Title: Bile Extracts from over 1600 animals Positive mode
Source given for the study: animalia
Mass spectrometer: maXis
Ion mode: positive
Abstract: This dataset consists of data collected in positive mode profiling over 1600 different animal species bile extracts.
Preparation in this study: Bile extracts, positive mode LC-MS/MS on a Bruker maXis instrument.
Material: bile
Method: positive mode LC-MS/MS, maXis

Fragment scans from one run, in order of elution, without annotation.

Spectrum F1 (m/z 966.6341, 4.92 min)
mass/charge  Abundance (%)
126.0241  3
236.0608  2
264.0920  2
379.2968  5
502.2978  19
503.3023  6
504.3127  65
505.3163  21
506.3143  6
520.3068  13
521.3130  5
522.3231  100
523.3257  33
524.3273  9
538.3191  4
540.3333  24
541.3395  7
542.3339  2
558.3458  6

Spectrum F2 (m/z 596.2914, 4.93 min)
mass/charge  Abundance (%)
148.1273  4
156.0398  4
187.1945  4
219.9938  7
227.1319  5
238.0038  8
256.0167  19
308.2112  5
313.2069  4
317.2400  5
355.1737  5
355.2585  9
524.2829  5
542.2634  5
560.2642  5
561.2669  5
577.2736  5
578.2928  16
579.2740  10
594.2618  19
596.2855  100

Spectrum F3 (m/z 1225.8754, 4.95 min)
mass/charge  Abundance (%)
355.2623  43
356.2663  11
373.2725  100
374.2758  27
375.2788  4
391.2828  9
392.2870  2
781.5635  3
799.5721  11
800.5757  6
817.5829  43
818.5865  23
819.5886  6

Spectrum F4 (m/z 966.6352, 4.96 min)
mass/charge  Abundance (%)
126.0250  4
236.0612  2
264.0885  2
379.2987  4
502.2961  7
503.3028  2
504.3128  55
505.3172  19
506.3130  6
520.3083  5
521.3152  2
522.3233  100
523.3262  31
524.3246  10
540.3337  23
541.3363  7
542.3333  3
558.3424  4

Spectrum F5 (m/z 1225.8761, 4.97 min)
mass/charge  Abundance (%)
355.2622  48
356.2654  12
373.2726  100
374.2763  28
375.2798  4
391.2824  9
781.5632  2
799.5762  8
800.5754  4
817.5836  26
818.5873  15
819.5887  4

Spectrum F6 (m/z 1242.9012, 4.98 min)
mass/charge  Abundance (%)
355.2627  27
356.2653  6
373.2729  65
374.2761  16
375.2762  3
391.2859  10
392.2831  2
426.3200  100
427.3228  27
428.3241  5
431.2770  6
799.5717  6
800.5774  3
817.5834  47
818.5871  27
819.5933  7
834.6108  8
835.6073  3
839.5700  3

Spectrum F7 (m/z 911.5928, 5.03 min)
mass/charge  Abundance (%)
253.1987  7
337.2538  5
351.3026  51
352.3051  17
355.2625  100
356.2667  28
357.2679  5
369.3135  65
370.3163  17
373.2733  60
374.2744  15
387.3248  27
388.3300  5
391.2851  5
449.2708  52
450.2729  18
451.2700  5
464.2810  9
465.2852  5
467.2807  47
468.2827  14
469.2823  5

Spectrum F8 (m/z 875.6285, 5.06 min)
mass/charge  Abundance (%)
157.0910  11
253.1946  13
355.2593  28
356.2646  7
369.3119  5
373.2745  18
374.2771  5
381.3109  25
395.2888  8
399.2600  6
399.3246  66
400.3299  12
413.3025  100
414.3043  26
417.3340  54
418.3391  8
431.3159  69
432.3140  22
433.3220  5
435.3448  10
453.3549  18
470.3804  7

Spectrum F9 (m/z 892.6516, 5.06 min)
mass/charge  Abundance (%)
157.0858  6
253.1924  6
351.3002  6
355.2608  12
356.2933  16
369.3102  11
370.3151  4
373.2760  8
374.3040  5
395.2955  6
413.3032  85
414.3051  23
431.3155  100
432.3156  26
449.2770  6
449.3239  12
464.2825  14
465.2814  5
467.2889  6
467.3415  7
484.3631  14
489.3229  8

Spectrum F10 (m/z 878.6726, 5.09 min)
mass/charge  Abundance (%)
143.1120  5
253.1999  5
355.2605  21
356.2617  6
373.2729  17
381.3166  32
399.2440  5
399.3251  100
400.3284  22
413.2993  11
414.2949  10
417.3345  63
418.3364  15
431.2852  7
431.3093  7
432.3077  5
435.3443  16
453.3552  23
454.3601  7
470.3770  5
475.3393  7
489.3206  7

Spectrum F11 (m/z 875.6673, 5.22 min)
mass/charge  Abundance (%)
318.3184  6
373.2756  6
379.3071  11
380.3049  6
396.3259  85
397.3253  27
398.3431  7
412.3300  5
413.3085  8
414.3359  100
415.3377  27
431.2784  11
431.3090  7
432.3440  21
433.3485  9
450.3565  29
451.3407  7
467.3531  10
467.3893  10
471.3058  6
472.3495  32
544.2592  6

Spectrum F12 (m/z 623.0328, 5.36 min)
mass/charge  Abundance (%)
125.9944  4
269.9354  5
289.9424  7
290.9281  5
331.9548  13
333.9525  4
351.9586  7
353.9564  5
373.9684  5
393.9695  26
395.9645  5
413.9747  14
415.9736  14
455.9895  20
457.9847  8
475.9932  27
477.9903  38
478.9794  6
540.0057  99
541.0137  13
558.0173  35
623.0330  100

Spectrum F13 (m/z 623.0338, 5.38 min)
mass/charge  Abundance (%)
269.9387  5
287.9498  5
289.9440  7
329.9542  5
331.9538  11
351.9600  9
352.9509  4
353.9545  6
393.9724  26
395.9654  5
413.9752  15
415.9731  10
455.9896  17
457.9847  7
475.9955  24
477.9906  44
478.9877  5
540.0058  100
541.0078  12
558.0178  33
559.0224  5
623.0325  97

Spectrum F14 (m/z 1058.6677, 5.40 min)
mass/charge  Abundance (%)
441.3303  8
442.3321  2
459.3425  3
504.3153  15
505.3154  5
506.3282  100
507.3323  30
508.3318  9
509.3360  2
524.3372  8
525.3457  3

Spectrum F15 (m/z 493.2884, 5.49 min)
mass/charge  Abundance (%)
104.1081  7
141.0537  7
157.1051  4
166.0736  4
184.0749  26
185.1348  4
197.1232  6
200.1673  6
201.1102  4
211.1422  4
248.1051  5
248.1301  14
251.1850  4
266.1352  23
267.1349  5
268.1378  8
368.2041  26
369.2109  9
393.1629  5
393.2348  35
394.2365  10
493.2902  100

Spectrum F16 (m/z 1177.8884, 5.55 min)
mass/charge  Abundance (%)
339.2671  4
357.2777  100
358.2815  26
359.2827  3
375.2881  13
376.2926  4

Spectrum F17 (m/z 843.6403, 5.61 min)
mass/charge  Abundance (%)
135.1228  3
141.0931  3
157.0892  13
161.1377  4
175.1492  4
189.1636  3
195.1424  3
201.1655  3
203.1781  4
215.1841  4
229.1951  3
255.2066  4
339.2669  3
357.2285  3
357.2770  22
358.2764  6
397.3094  24
398.3095  8
415.3181  100
416.2661  5
416.3239  24
417.3218  4

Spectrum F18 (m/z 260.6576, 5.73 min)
mass/charge  Abundance (%)
107.0921  8
108.0195  17
109.1010  24
119.0890  10
126.0254  92
133.1051  100
134.1094  13
135.1217  9
143.0894  9
147.1216  21
157.1022  17
161.1010  9
161.1313  11
163.1183  13
173.0725  8
173.1022  31
175.1197  13
183.1214  8
185.1247  12
227.1460  16
237.1478  8
239.1805  8

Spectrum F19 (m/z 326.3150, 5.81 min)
mass/charge  Abundance (%)
97.1025  4
114.0720  4
125.0030  6
131.0780  4
147.1186  4
153.0678  7
185.0487  4
228.0995  4
233.0381  11
233.9880  4
237.9435  5
251.0424  5
252.0594  4
266.1869  4
279.2745  9
306.3203  5
308.2985  23
309.3069  4
310.3087  5
326.3134  100

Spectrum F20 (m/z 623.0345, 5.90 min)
mass/charge  Abundance (%)
269.9342  5
287.9484  7
289.9461  5
291.9357  7
331.9558  16
333.9437  6
351.9579  10
353.9545  5
373.9622  5
393.9714  23
413.9763  17
415.9750  16
455.9911  18
457.9811  5
475.9901  22
477.9884  33
478.9898  4
540.0074  100
541.0151  11
558.0182  36
559.0224  5
623.0323  92

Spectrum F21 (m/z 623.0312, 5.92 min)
mass/charge  Abundance (%)
142.9417  10
269.9350  6
289.9486  8
290.9249  5
291.9381  5
329.9603  5
331.9525  8
333.9511  7
351.9567  10
353.9513  8
393.9692  21
395.9710  4
413.9789  15
415.9679  10
455.9889  17
457.9852  7
475.9956  21
477.9877  38
540.0076  96
541.0052  10
558.0198  36
623.0317  100

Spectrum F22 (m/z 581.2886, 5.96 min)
mass/charge  Abundance (%)
142.9412  28
148.0055  6
149.1357  6
163.1512  7
184.0650  8
521.2563  18
526.2916  7
539.1436  7
539.2729  38
540.2611  10
542.2540  7
557.2032  16
557.2770  100
558.2853  31
559.2837  7
561.2582  7
562.2678  7
575.1757  6
575.2954  22
576.2739  6
576.3034  8
581.2969  13

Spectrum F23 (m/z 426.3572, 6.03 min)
mass/charge  Abundance (%)
95.0911  6
107.0858  6
121.1056  6
135.1221  9
144.1034  17
145.1060  6
149.1428  7
153.1326  5
162.1130  6
163.1431  6
203.1739  5
227.1259  7
247.2410  12
255.1543  12
265.2535  10
269.1851  6
283.1872  6
297.2050  6
335.1863  22
353.2023  9
367.2766  10
426.3542  100

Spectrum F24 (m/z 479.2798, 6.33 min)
mass/charge  Abundance (%)
95.0898  8
109.1036  10
121.0994  5
135.1175  9
149.0863  6
155.0118  6
159.1166  10
161.1030  7
161.1337  21
175.1033  8
175.1465  8
184.0757  22
189.1665  10
197.1299  6
228.1572  7
243.1768  5
245.2288  20
246.2376  6
341.3036  29
381.3128  100
382.3129  23
383.3276  11

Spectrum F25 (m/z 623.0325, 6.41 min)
mass/charge  Abundance (%)
184.0791  7
269.9280  6
287.9415  6
289.9391  8
309.9518  5
331.9550  11
333.9547  5
351.9650  11
371.9708  6
393.9684  19
411.9947  5
413.9781  16
415.9727  11
455.9810  17
457.9827  6
475.9946  19
477.9889  44
540.0044  86
541.0090  11
557.9319  4
558.0139  34
623.0329  100

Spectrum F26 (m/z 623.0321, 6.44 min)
mass/charge  Abundance (%)
184.0759  5
269.9389  5
287.9445  6
289.9496  8
290.9242  5
292.9236  5
329.9554  6
331.9505  11
351.9612  10
393.9689  23
413.9761  11
415.9718  18
416.9715  5
455.9801  17
457.9838  8
475.9925  22
477.9884  40
540.0055  100
541.0048  17
558.0151  33
559.0236  7
623.0336  97

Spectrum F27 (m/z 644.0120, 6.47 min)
mass/charge  Abundance (%)
104.1110  3
151.0623  5
163.0032  3
184.0741  13
191.1211  5
192.1198  4
199.0066  4
199.0232  6
261.1273  4
283.2682  4
344.0620  4
348.2787  4
393.2507  5
469.2040  4
469.2628  5
469.3307  100
470.3351  33
471.3612  4
545.2485  5
640.3387  4
640.4198  18
641.4236  8

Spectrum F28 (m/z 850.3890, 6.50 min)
mass/charge  Abundance (%)
138.0392  2
155.0645  2
169.0183  2
184.0747  14
233.2108  2
245.1450  2
264.2146  2
302.1098  2
327.0213  2
337.2489  3
428.1621  3
446.1494  3
446.2177  2
493.2040  3
506.2337  2
514.1553  2
538.2488  3
539.2898  2
689.3231  6
825.9230  2
847.4994  2
850.3918  100

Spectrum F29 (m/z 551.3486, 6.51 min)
mass/charge  Abundance (%)
147.1184  8
175.1177  5
184.0761  16
185.0631  7
195.0114  5
199.0912  6
225.1167  9
234.0994  6
337.1707  6
349.2041  7
349.2377  8
419.6778  5
489.2061  5
531.1724  5
533.3938  5
551.3546  100

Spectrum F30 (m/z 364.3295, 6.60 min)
mass/charge  Abundance (%)
109.1015  1
112.0891  1
113.0639  1
124.0461  1
126.0701  7
127.0621  1
139.0763  10
140.0868  2
148.0738  1
161.1369  1
196.1096  1
280.3086  1
294.2592  1
294.3131  6
295.3226  1
299.0791  1
322.3184  1
336.3350  3
337.3386  1
346.3423  1
362.3189  1
364.3317  100

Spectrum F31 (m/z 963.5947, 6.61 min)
mass/charge  Abundance (%)
167.0516  2
184.0775  14
185.0811  2
228.1661  3
244.1479  4
373.1340  2
384.2056  2
465.0772  2
466.3348  2
473.3218  3
477.3068  2
488.3154  5
510.2805  2
532.3863  2
533.3996  3
611.3557  3
612.3507  2
641.4182  2
662.3585  2
961.4610  3
961.5602  4
963.5914  100

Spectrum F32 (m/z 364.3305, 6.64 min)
mass/charge  Abundance (%)
124.0557  2
126.0713  8
139.0803  11
140.0816  3
152.0852  2
152.1341  2
153.0699  1
154.9523  1
183.0251  1
294.3114  4
336.3120  2
336.3569  1
355.9875  1
362.3136  3
364.3306  100

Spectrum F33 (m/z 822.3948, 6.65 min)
mass/charge  Abundance (%)
104.0900  2
126.0291  2
134.0973  3
156.0862  2
184.0744  42
184.1963  1
185.0762  5
197.0554  2
250.1340  1
338.1719  2
384.1777  3
400.1731  3
464.2556  2
555.4999  2
568.3763  1
635.1644  1
646.3141  1
661.2585  3
661.3038  5
818.5868  2
820.5496  2
822.3965  100

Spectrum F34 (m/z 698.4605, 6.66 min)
mass/charge  Abundance (%)
100.1166  35
101.0608  2
101.1187  3
126.0947  2
171.0987  3
183.1540  3
184.0751  44
185.0390  2
200.1661  66
201.1698  23
210.1193  5
210.1501  7
220.0583  2
228.1014  3
228.1618  100
229.1634  6
328.2103  14
371.2812  3
455.3099  3
598.3879  2
599.4014  4
698.4504  3

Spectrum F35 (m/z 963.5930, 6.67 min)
mass/charge  Abundance (%)
144.1054  2
184.0747  10
228.1615  5
281.0650  2
293.8486  2
299.0534  1
368.2119  2
456.3014  1
464.2745  2
469.2928  2
480.2756  2
481.2241  1
611.3550  1
630.4250  2
783.5754  1
863.5300  2
961.5148  3
961.5902  3
963.5941  100

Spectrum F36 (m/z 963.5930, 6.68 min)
mass/charge  Abundance (%)
184.0765  8
185.0753  1
228.1602  4
229.1628  1
266.1726  1
368.2127  1
429.0918  1
452.3141  1
455.2899  1
455.3189  1
456.3154  1
459.4355  1
471.2879  1
495.3159  1
520.2422  1
719.3799  1
739.4201  1
760.1028  1
863.5659  1
864.5475  2
961.6192  1
963.5891  100

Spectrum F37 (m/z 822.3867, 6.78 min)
mass/charge  Abundance (%)
104.1134  4
184.0753  100
186.0788  8
245.1760  3
257.1263  4
260.1198  4
274.0995  3
331.1980  4
433.2189  4
464.3078  3
504.3139  5
567.2878  3
642.5165  4
661.2646  3
820.6294  4
822.3935  43

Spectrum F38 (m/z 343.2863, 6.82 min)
mass/charge  Abundance (%)
95.0951  6
121.1104  6
124.9980  16
184.0446  16
184.0756  100
205.2107  8
264.2708  43
265.2698  11
297.1988  6
327.0562  6
328.2636  6
341.2586  7

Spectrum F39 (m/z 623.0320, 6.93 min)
mass/charge  Abundance (%)
184.0750  6
290.9203  6
292.9196  6
329.9605  6
331.9532  14
333.9539  7
351.9647  9
353.9565  7
373.9641  5
393.9692  25
395.9604  5
411.9851  5
413.9810  13
415.9727  18
455.9925  26
475.9928  24
477.9895  55
539.8632  5
540.0070  97
540.9988  10
558.0157  39
623.0342  100

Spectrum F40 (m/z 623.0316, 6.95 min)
mass/charge  Abundance (%)
184.0693  11
289.9463  15
290.9337  8
291.9458  9
331.9514  12
351.9601  11
352.9492  8
353.9579  6
373.9644  7
393.9696  28
395.9651  9
413.9771  19
415.9719  22
455.9881  28
457.9868  13
475.9938  35
477.9867  43
478.9941  8
540.0050  100
541.0096  13
558.0209  38
623.0316  98

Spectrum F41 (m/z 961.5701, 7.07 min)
mass/charge  Abundance (%)
114.0668  2
123.1136  2
158.9609  2
172.1362  2
184.0758  19
210.1354  3
228.1576  4
229.1602  5
328.2104  2
357.2228  2
437.1670  2
464.2791  3
489.2850  2
502.3053  2
544.2236  2
553.1819  2
578.3422  2
634.2117  2
789.1125  2
834.4397  2
959.5680  3
961.5751  100

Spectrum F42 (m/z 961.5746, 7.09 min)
mass/charge  Abundance (%)
104.1114  4
128.0785  2
165.0010  2
184.0464  3
184.0757  26
210.1453  9
211.1621  2
228.1684  11
229.1710  3
242.1313  3
359.0279  2
451.1214  2
464.2661  5
465.2770  3
466.2790  2
486.2890  2
959.5011  3
959.5810  2
961.5729  100

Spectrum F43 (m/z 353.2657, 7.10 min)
mass/charge  Abundance (%)
96.9956  3
98.9845  2
104.1101  3
111.0864  2
124.9771  3
125.0055  9
169.0780  2
184.0767  100
185.0739  8
256.2582  2
264.2684  43
265.2736  10
333.2839  2

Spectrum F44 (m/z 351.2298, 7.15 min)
mass/charge  Abundance (%)
125.0030  8
184.0749  100
264.2275  8
264.2686  43
265.2429  5
265.2730  13
349.1648  5
349.2182  13

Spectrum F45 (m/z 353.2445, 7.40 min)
mass/charge  Abundance (%)
124.9974  10
184.0307  5
184.0745  100
185.0709  7
208.2124  9
264.2397  16
264.2690  75
265.2756  22
336.3398  5

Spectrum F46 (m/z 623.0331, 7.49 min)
mass/charge  Abundance (%)
184.0771  9
289.9449  11
291.9318  7
309.9493  6
311.9459  6
331.9492  15
333.9504  8
351.9612  15
353.9537  7
373.9663  6
393.9637  19
413.9789  20
415.9743  18
455.9779  17
475.9972  32
477.9291  7
477.9894  42
478.9843  7
540.0074  99
541.0035  12
558.0125  28
623.0327  100

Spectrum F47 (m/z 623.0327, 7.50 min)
mass/charge  Abundance (%)
184.0751  6
204.9764  7
287.9557  6
289.9426  13
331.9528  15
351.9552  8
353.9601  8
373.9695  6
393.9684  33
395.9699  8
413.9767  22
415.9752  14
416.9627  9
455.9877  26
457.9799  8
475.9892  26
477.9906  45
478.9864  6
540.0073  100
541.0070  10
558.0208  38
623.0320  97

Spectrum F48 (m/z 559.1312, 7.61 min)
mass/charge  Abundance (%)
126.0285  2
184.0327  2
184.0727  3
223.0658  2
224.0662  2
225.0441  5
226.0470  2
227.0424  3
228.0363  4
255.1716  1
285.0096  3
287.0035  4
299.0539  3
301.0540  3
305.0272  1
356.0786  4
357.0673  6
358.0679  2
359.0619  2
401.1990  1
404.2072  2
559.1286  100

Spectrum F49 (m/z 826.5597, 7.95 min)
mass/charge  Abundance (%)
146.9845  42
184.0762  100
423.3223  80
424.3228  41
441.3313  29
442.3391  9
639.4985  8
640.5024  10
640.6016  11
641.5032  22
643.5211  86
644.5266  39
645.4427  9
645.5029  26
646.5058  7
764.5887  7
765.4985  11
767.4001  6
767.5221  60
768.5187  28
769.5084  14
770.4873  7

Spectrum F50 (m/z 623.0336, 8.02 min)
mass/charge  Abundance (%)
204.9687  6
287.9494  8
289.9407  10
291.9444  6
329.9659  10
331.9515  15
351.9701  8
352.9458  6
373.9700  8
393.9689  33
411.9812  8
413.9822  13
415.9756  18
455.9859  21
457.9903  6
475.9946  23
477.9904  46
478.9799  8
540.0085  100
541.0125  7
558.0178  44
623.0356  90

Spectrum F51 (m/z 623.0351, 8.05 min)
mass/charge  Abundance (%)
125.9940  6
184.0753  9
287.9528  8
289.9435  8
291.9380  7
331.9511  20
333.9506  7
351.9608  11
353.9573  8
373.9580  6
393.9714  27
413.9710  19
415.9664  15
455.9897  22
457.9822  11
475.9950  25
477.9402  9
477.9870  52
540.0058  100
541.0118  11
558.0167  32
623.0292  89

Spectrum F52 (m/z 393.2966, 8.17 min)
mass/charge  Abundance (%)
103.1085  6
123.1084  6
125.0009  6
128.0416  9
149.0262  100
151.0303  9
184.0762  85
247.2423  5
264.2211  11
264.2735  35
266.2712  6
346.3226  8
393.2962  9

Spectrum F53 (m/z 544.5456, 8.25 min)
mass/charge  Abundance (%)
153.0447  4
183.1182  5
184.0737  4
213.1268  4
257.2579  4
312.2567  5
544.5445  100

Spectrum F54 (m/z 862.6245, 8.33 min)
mass/charge  Abundance (%)
125.0076  5
126.0243  5
146.9815  7
184.0739  100
185.0623  7
208.0072  5
252.1382  6
252.2682  9
264.1925  5
264.2653  82
265.2670  10
282.2799  10
283.9885  8
342.2895  5
502.4939  10
520.5095  29
521.5138  13
522.5100  6
679.5848  5
736.5295  5
794.5869  8
862.6204  5

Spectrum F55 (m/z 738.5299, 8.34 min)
mass/charge  Abundance (%)
126.0271  33
147.1176  8
161.1339  18
175.1485  20
184.0763  69
189.1621  23
201.1672  36
208.0643  33
215.1550  8
215.1833  27
216.1698  8
217.1622  8
229.1577  11
243.2073  17
321.2546  12
337.2459  8
339.2752  32
354.1714  12
355.2623  10
382.2048  10
464.2816  100
465.2877  41

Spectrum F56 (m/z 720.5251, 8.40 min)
mass/charge  Abundance (%)
126.0258  6
147.1136  3
149.1310  4
184.0753  100
185.0774  7
189.1327  3
201.1653  11
202.1721  3
203.1835  2
208.0663  11
215.1831  9
264.2675  3
282.2732  3
302.1396  3
316.1547  3
321.2526  5
322.2554  3
339.2693  10
356.1966  3
382.2031  3
464.2883  15
465.2702  5

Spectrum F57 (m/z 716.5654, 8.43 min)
mass/charge  Abundance (%)
126.0234  3
184.0399  4
184.0755  44
201.1668  7
215.1807  7
220.2125  3
248.0974  4
252.2715  21
253.2727  8
264.2664  100
265.2750  11
266.2845  5
272.2690  4
282.2794  8
339.2692  7
464.2806  14
506.4670  5
518.4893  23
519.5068  8
520.5137  5
536.4882  12
537.4935  5

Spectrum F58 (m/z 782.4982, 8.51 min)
mass/charge  Abundance (%)
146.9866  14
148.0038  4
184.0741  100
185.0751  3
303.2279  3
337.2506  4
462.2691  2
464.2820  4
486.2729  4
504.2923  2
526.1401  4
526.2578  91
527.1152  2
527.1912  3
527.2582  19
528.2547  10
577.5034  4
599.5051  7
601.5010  2
723.4972  6
724.5020  3
782.4995  85

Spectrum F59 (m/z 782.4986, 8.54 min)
mass/charge  Abundance (%)
146.9859  12
148.0052  6
184.0747  100
464.2783  3
486.2655  7
526.2567  80
527.2632  23
528.2654  6
529.2789  2
577.4883  2
577.5236  3
579.5177  2
599.5001  3
723.4892  5
724.5055  2
782.5007  73

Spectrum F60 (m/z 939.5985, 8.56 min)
mass/charge  Abundance (%)
104.1153  1
184.0745  4
206.0469  1
245.1595  1
301.1753  1
305.9755  4
307.9199  1
504.3210  1
528.2640  1
544.2409  1
661.3591  1
661.3942  2
662.4021  1
709.5424  1
732.4250  1
768.5784  1
772.6398  1
936.1099  1
936.1894  1
937.5337  1
937.5956  3
939.5961  100

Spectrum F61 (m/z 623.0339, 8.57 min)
mass/charge  Abundance (%)
184.0733  5
287.9458  5
289.9355  5
291.9387  5
331.9574  12
351.9586  13
373.9609  7
391.9657  6
393.9733  24
413.9736  13
415.9733  14
455.9878  27
457.9717  7
475.9961  25
477.9357  7
477.9875  37
540.0071  100
541.0112  11
557.9647  8
558.0167  33
559.0245  6
623.0326  60

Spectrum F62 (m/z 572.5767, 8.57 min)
mass/charge  Abundance (%)
118.0921  2
184.0759  3
185.0856  2
188.0959  1
204.9599  1
500.5249  2
528.5486  1
569.5786  2
570.5262  2
572.5770  100

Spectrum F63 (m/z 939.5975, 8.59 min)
mass/charge  Abundance (%)
137.1343  2
140.1206  2
184.0761  8
185.0848  2
264.2747  2
305.9840  9
306.9765  3
311.0746  2
486.1828  2
526.2604  3
709.5002  2
737.5085  2
755.5577  3
768.5022  2
768.6022  2
769.5357  2
782.4820  3
879.2153  2
937.1650  2
937.5717  8
937.6072  9
939.5999  100
